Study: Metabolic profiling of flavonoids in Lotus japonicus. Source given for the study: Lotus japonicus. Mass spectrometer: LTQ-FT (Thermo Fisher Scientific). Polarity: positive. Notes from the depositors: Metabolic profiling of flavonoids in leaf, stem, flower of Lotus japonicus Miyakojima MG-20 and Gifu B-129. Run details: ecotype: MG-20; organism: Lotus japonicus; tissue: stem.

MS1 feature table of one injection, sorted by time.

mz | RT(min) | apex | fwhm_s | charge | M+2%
250.2104 | 36.38 | 6.3e4 | 6 | - | -
322.2966 | 36.38 | 2.0e4 | 51 | - | -
297.0982 | 36.40 | 5.4e4 | 5 | - | -
378.0313 | 36.41 | 2.5e4 | 17 | - | -
250.2104 | 36.44 | 5.7e4 | 4 | - | -
319.0803 | 36.44 | 2.3e4 | 14 | - | -
681.1701 | 36.46 | 6.3e4 | 9 | 1 | -
297.0981 | 36.47 | 8.5e4 | 6 | 1 | -
294.2615 | 36.49 | 2.2e4 | 3 | - | -
495.2096 | 36.54 | 3.9e4 | 8 | - | -
512.2362 | 36.54 | 3.5e4 | 8 | 1 | -
517.1917 | 36.54 | 2.0e4 | 10 | - | -
308.1175 | 36.55 | 2.6e4 | 10 | - | -
271.1856 | 36.57 | 3.0e4 | 10 | - | -
1128.3830 | 36.58 | 2.1e4 | 7 | 1 | -
379.1517 | 36.58 | 2.1e4 | 9 | - | -
505.3639 | 36.61 | 7.2e4 | 20 | 1 | -
272.1925 | 36.63 | 8.5e4 | 27 | 1 | -
601.1569 | 36.65 | 1.2e5 | 20 | 1 | -
580.1636 | 36.65 | 1.1e5 | 4 | - | -
579.1512 | 36.65 | 1.1e5 | 10 | - | -
376.0344 | 36.65 | 2.6e4 | 12 | - | -
887.2341 | 36.66 | 7.8e4 | 16 | 2 | -
1179.3303 | 36.66 | 6.8e4 | 16 | 1 | -
619.1638 | 36.66 | 4.3e4 | 18 | - | -
252.2180 | 36.68 | 1.1e5 | 13 | - | -
261.1319 | 36.68 | 4.3e4 | 14 | - | -
272.1926 | 36.69 | 8.9e4 | 7 | 1 | -
725.2347 | 36.71 | 1.1e5 | 11 | 1 | -
433.1153 | 36.71 | 2.8e4 | 11 | - | -
290.0891 | 36.72 | 1.1e5 | 13 | - | -
1176.3235 | 36.72 | 2.3e4 | 14 | 2 | -
580.1507 | 36.72 | 2.2e4 | 14 | - | -
578.6767 | 36.72 | 2.0e4 | 11 | 1 | -
289.5848 | 36.74 | 7.5e4 | 17 | 2 | -
294.2617 | 36.74 | 2.8e4 | 16 | - | -
378.0315 | 36.75 | 2.6e4 | 4 | - | -
338.1306 | 36.75 | 2.0e4 | 10 | - | -
252.2181 | 36.77 | 1.0e5 | 5 | - | -
267.2372 | 36.77 | 3.8e4 | 13 | - | -
